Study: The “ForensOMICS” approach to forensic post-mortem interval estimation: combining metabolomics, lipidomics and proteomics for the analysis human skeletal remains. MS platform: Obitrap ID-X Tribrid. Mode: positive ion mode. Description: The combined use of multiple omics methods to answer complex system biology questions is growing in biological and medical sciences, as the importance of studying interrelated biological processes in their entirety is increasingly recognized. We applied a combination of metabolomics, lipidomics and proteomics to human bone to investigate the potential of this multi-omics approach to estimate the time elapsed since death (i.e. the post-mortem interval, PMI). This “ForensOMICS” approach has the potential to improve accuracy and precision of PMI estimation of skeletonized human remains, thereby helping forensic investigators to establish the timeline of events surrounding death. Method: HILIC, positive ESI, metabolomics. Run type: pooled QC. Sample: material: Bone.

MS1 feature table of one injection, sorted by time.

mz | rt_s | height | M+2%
666.4681 | 238 | 5.9e4 | -
614.4830 | 238 | 5.7e4 | -
138.0659 | 238 | 5.6e4 | -
385.2083 | 238 | 5.3e4 | -
553.0198 | 238 | 5.3e4 | -
402.2462 | 238 | 5.2e4 | -
326.3777 | 238 | 2.5e5 | -
349.1832 | 238 | 1.6e5 | -
396.2242 | 238 | 1.5e5 | -
753.4705 | 238 | 1.3e5 | -
437.2360 | 238 | 1.3e5 | -
721.5061 | 238 | 1.2e5 | -
481.2616 | 238 | 8.8e4 | -
113.0707 | 238 | 8.4e4 | -
656.5302 | 238 | 8.0e4 | -
332.3308 | 238 | 7.6e4 | -
280.1265 | 238 | 7.6e4 | -
341.1818 | 238 | 7.5e4 | -
512.4152 | 238 | 7.4e4 | -
365.1433 | 238 | 6.7e4 | -
568.4774 | 238 | 6.3e4 | -
773.6172 | 238 | 6.3e4 | -
841.5228 | 238 | 6.2e4 | -
612.4256 | 238 | 6.1e4 | -
328.2327 | 238 | 5.8e4 | -
820.0113 | 238 | 5.6e4 | -
121.0394 | 239 | 1.2e5 | -
300.1912 | 239 | 1.1e5 | -
191.9713 | 239 | 1.1e5 | -
256.1288 | 239 | 9.4e4 | -
533.3401 | 239 | 8.4e4 | -
185.1394 | 239 | 2.7e5 | -
140.0526 | 239 | 1.8e5 | -
198.1234 | 239 | 1.7e5 | -
228.1339 | 239 | 1.6e5 | -
250.1159 | 239 | 1.3e5 | -
201.1594 | 239 | 8.1e4 | -
445.2882 | 239 | 7.6e4 | -
295.1373 | 239 | 6.3e4 | -
199.1074 | 239 | 6.0e4 | -
